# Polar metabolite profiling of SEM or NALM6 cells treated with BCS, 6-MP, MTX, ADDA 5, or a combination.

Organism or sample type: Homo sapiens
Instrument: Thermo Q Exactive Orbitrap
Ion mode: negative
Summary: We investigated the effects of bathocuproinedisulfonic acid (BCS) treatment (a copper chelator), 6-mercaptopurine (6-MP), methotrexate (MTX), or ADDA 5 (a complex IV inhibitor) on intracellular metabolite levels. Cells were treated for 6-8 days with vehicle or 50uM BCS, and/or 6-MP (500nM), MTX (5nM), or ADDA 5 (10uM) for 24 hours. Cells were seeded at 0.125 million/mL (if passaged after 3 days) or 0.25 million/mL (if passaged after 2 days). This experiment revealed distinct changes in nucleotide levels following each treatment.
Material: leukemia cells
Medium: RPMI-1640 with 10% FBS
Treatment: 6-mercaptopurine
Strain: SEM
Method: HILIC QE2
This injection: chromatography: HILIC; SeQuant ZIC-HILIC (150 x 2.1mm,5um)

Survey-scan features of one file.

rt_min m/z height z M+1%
10.35 452.043 1.3e5 - -
10.37 341.073 1.2e6 - -
10.37 131.000 1.6e6 - -
10.37 441.050 7.6e5 1 14
10.37 428.949 6.4e5 - -
10.37 161.010 5.4e5 - -
10.37 599.020 5.3e5 1 33
10.37 405.029 5.2e5 - -
10.37 217.036 4.6e5 - -
10.37 512.090 4.5e5 1 31
10.37 341.975 3.5e5 - -
10.37 86.987 3.4e5 - -
10.37 157.015 2.3e5 - -
10.37 216.020 1.8e5 - -
10.37 303.084 1.7e5 - -
10.37 412.051 1.5e5 - -
10.37 94.030 1.5e5 - -
10.37 637.050 1.5e5 - -
10.37 253.050 1.4e5 - -
10.37 317.063 1.4e5 - -
10.37 289.057 1.4e5 - -
10.37 387.057 1.4e5 - -
10.37 170.011 1.3e5 - -
10.37 290.052 1.3e5 - -
10.37 539.068 1.3e5 - -
10.37 317.050 1.2e5 - -
10.39 653.053 1.3e5 1 19
10.40 423.040 1.0e6 - -
10.40 617.033 7.3e5 1 25
10.40 343.029 5.5e5 1 15
10.40 87.006 5.0e5 - -
10.40 208.047 5.0e5 - -
10.40 89.013 4.2e5 - -
10.40 601.071 4.0e5 - -
10.40 347.043 3.8e5 1 7
10.40 276.073 3.7e5 - -
10.40 338.073 3.7e5 - -
10.40 502.981 3.7e5 1 23
10.40 365.054 3.5e5 - -
10.40 351.094 3.3e5 - -
